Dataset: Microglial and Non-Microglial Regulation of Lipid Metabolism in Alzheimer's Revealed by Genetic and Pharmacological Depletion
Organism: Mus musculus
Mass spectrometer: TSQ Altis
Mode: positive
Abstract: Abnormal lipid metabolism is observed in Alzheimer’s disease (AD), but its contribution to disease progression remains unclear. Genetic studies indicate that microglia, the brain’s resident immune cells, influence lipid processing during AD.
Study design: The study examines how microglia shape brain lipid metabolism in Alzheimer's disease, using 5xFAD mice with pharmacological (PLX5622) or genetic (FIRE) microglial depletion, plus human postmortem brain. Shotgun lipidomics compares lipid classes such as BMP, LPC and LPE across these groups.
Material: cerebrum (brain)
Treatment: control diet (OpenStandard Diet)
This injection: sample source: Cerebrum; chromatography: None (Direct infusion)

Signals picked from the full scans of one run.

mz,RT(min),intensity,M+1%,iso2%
945.5,6.33,2.6e5,-,-
868.1,6.33,2.3e5,-,-
666.4,6.33,2.3e5,-,-
980.3,6.33,2.3e5,78,-
888.8,6.35,4.5e5,56,-
730.3,6.35,4.4e5,-,-
748.9,6.35,3.6e5,-,-
645.5,6.35,3.1e5,-,-
884.8,6.35,2.7e5,-,-
865.6,6.35,2.6e5,-,-
906.8,6.35,2.5e5,-,-
895.5,6.35,2.3e5,-,-
805.7,6.36,5.6e5,-,-
858.6,6.36,3.9e5,-,-
748.1,6.36,3.7e5,-,-
827.5,6.36,3.4e5,-,-
700.6,6.36,2.9e5,-,-
887.9,6.36,2.7e5,-,-
641.5,6.36,2.6e5,-,-
651.7,6.36,2.6e5,-,-
886.9,6.36,2.4e5,-,-
922.6,6.36,2.3e5,-,-
724.5,6.37,7.5e5,-,-
802.7,6.37,7.3e5,-,-
775.6,6.37,5.9e5,-,-
711.4,6.37,3.1e5,-,-
860.9,6.37,3.0e5,-,-
663.0,6.37,2.8e5,-,-
898.6,6.37,2.6e5,-,-
896.5,6.37,2.6e5,-,-
927.8,6.37,2.6e5,-,-
868.7,6.37,2.5e5,-,-
879.0,6.37,2.5e5,-,-
860.1,6.37,2.5e5,-,-
727.5,6.37,2.3e5,-,-
746.2,6.39,3.3e5,-,-
709.6,6.39,3.2e5,-,-
717.8,6.39,2.6e5,-,-
970.2,6.39,2.6e5,79,-
969.4,6.39,2.6e5,-,-
871.8,6.39,2.5e5,-,-
938.7,6.39,2.5e5,-,-
875.7,6.39,2.3e5,-,-
902.8,6.39,2.3e5,-,-
941.6,6.39,2.2e5,-,-
708.6,6.40,3.4e5,-,-
877.6,6.40,2.7e5,-,-
978.1,6.40,2.7e5,73,-
870.7,6.40,2.5e5,-,-
876.5,6.40,2.4e5,-,-
977.1,6.40,2.4e5,59,-
855.6,6.41,5.7e5,-,-
854.6,6.41,5.1e5,-,-
852.6,6.41,3.4e5,66,-
749.4,6.41,3.2e5,-,-
665.9,6.41,3.0e5,-,-
889.4,6.41,2.4e5,87,-
881.4,6.41,2.3e5,-,-
637.1,6.43,3.2e5,-,-
651.4,6.43,3.0e5,-,-
939.5,6.43,3.0e5,-,-
899.4,6.43,3.0e5,-,-
857.6,6.43,2.7e5,-,-
901.9,6.43,2.4e5,-,-
989.8,6.43,2.2e5,-,-
747.7,6.44,4.5e5,-,-
750.6,6.44,4.4e5,-,-
725.0,6.44,4.4e5,-,-
836.9,6.44,4.0e5,-,-
751.7,6.44,4.0e5,-,-
653.5,6.44,3.5e5,-,-
829.2,6.44,3.0e5,57,-
718.6,6.44,2.8e5,-,-
862.1,6.44,2.5e5,-,-
871.4,6.44,2.3e5,-,-
752.5,6.45,6.2e5,-,-
885.5,6.45,3.0e5,-,-
884.4,6.45,2.7e5,-,-
691.3,6.45,2.7e5,-,-
874.6,6.45,2.6e5,-,-
910.3,6.45,2.5e5,-,-
903.9,6.45,2.4e5,-,-
888.5,6.45,2.4e5,-,-
638.8,6.45,2.3e5,-,-
659.7,6.45,2.2e5,-,-
745.7,6.47,3.7e5,-,-
611.4,6.47,2.9e5,58,-
610.6,6.47,2.8e5,-,-
704.1,6.47,2.6e5,-,-
826.9,6.47,2.4e5,-,-
744.8,6.47,2.3e5,-,-
676.4,6.47,2.2e5,-,-
616.8,6.48,2.6e5,-,-
644.4,6.49,2.3e5,-,-
711.1,6.51,2.6e5,-,-
786.1,6.51,2.4e5,-,-
912.4,6.52,4.3e5,-,-
629.5,6.55,5.7e5,-,-
628.5,6.55,5.4e5,-,-
679.2,6.55,2.7e5,-,-
674.4,6.57,1.9e6,43,11
760.6,6.59,4.6e6,46,25
899.5,6.63,3.8e5,-,-
745.2,6.63,2.6e5,-,-
913.9,6.64,4.1e5,-,-
615.7,6.64,2.4e5,-,-
727.3,6.64,2.4e5,-,-
887.5,6.64,2.3e5,-,-
687.1,6.64,2.2e5,-,-
888.6,6.67,2.9e5,75,-
856.9,6.67,2.7e5,-,-
890.8,6.67,2.5e5,78,-
972.1,6.67,2.4e5,-,-
859.7,6.67,2.3e5,-,-
616.6,6.68,3.2e5,-,-
843.8,6.68,2.8e5,-,-
910.5,6.68,2.7e5,-,-
912.2,6.68,2.5e5,76,-
708.1,6.68,2.4e5,-,-
958.6,6.68,2.4e5,-,-
897.7,6.69,2.9e5,-,-
870.6,6.69,2.6e5,-,-
900.5,6.69,2.3e5,-,-
786.0,6.71,3.7e5,-,-
636.9,6.71,2.3e5,-,-
809.6,6.72,5.9e5,-,-
723.8,6.72,4.7e5,-,-
710.5,6.72,4.6e5,-,-
861.6,6.72,2.8e5,-,-
675.6,6.72,2.8e5,-,-
601.8,6.72,2.6e5,-,-
970.0,6.72,2.5e5,-,-
869.6,6.72,2.5e5,-,-
918.1,6.73,2.6e5,-,-
859.4,6.73,2.5e5,-,-
649.1,6.75,3.4e5,60,-
831.8,6.75,2.8e5,-,-
965.5,6.75,2.5e5,-,-
863.6,6.75,2.4e5,-,-
861.0,6.76,2.8e5,-,-
631.2,6.77,3.4e5,-,-
729.0,6.77,2.3e5,-,-
830.2,6.79,3.4e5,-,-
725.8,6.79,2.7e5,-,-
942.5,6.79,2.3e5,-,-
748.2,6.81,5.3e5,-,-
853.9,6.83,2.7e5,-,-
980.5,6.83,2.3e5,-,-
828.9,6.84,3.1e5,-,-
780.4,6.85,1.1e6,-,-
894.5,6.85,2.7e5,-,-
959.7,6.85,2.2e5,-,-
866.6,6.87,2.9e5,-,-
985.7,6.87,2.3e5,-,-
619.9,6.88,2.4e5,-,-
724.9,6.91,2.5e5,-,-
900.7,6.91,2.5e5,-,-
895.3,6.91,2.3e5,-,-
943.5,6.92,3.1e5,-,-
857.3,6.92,2.4e5,-,-
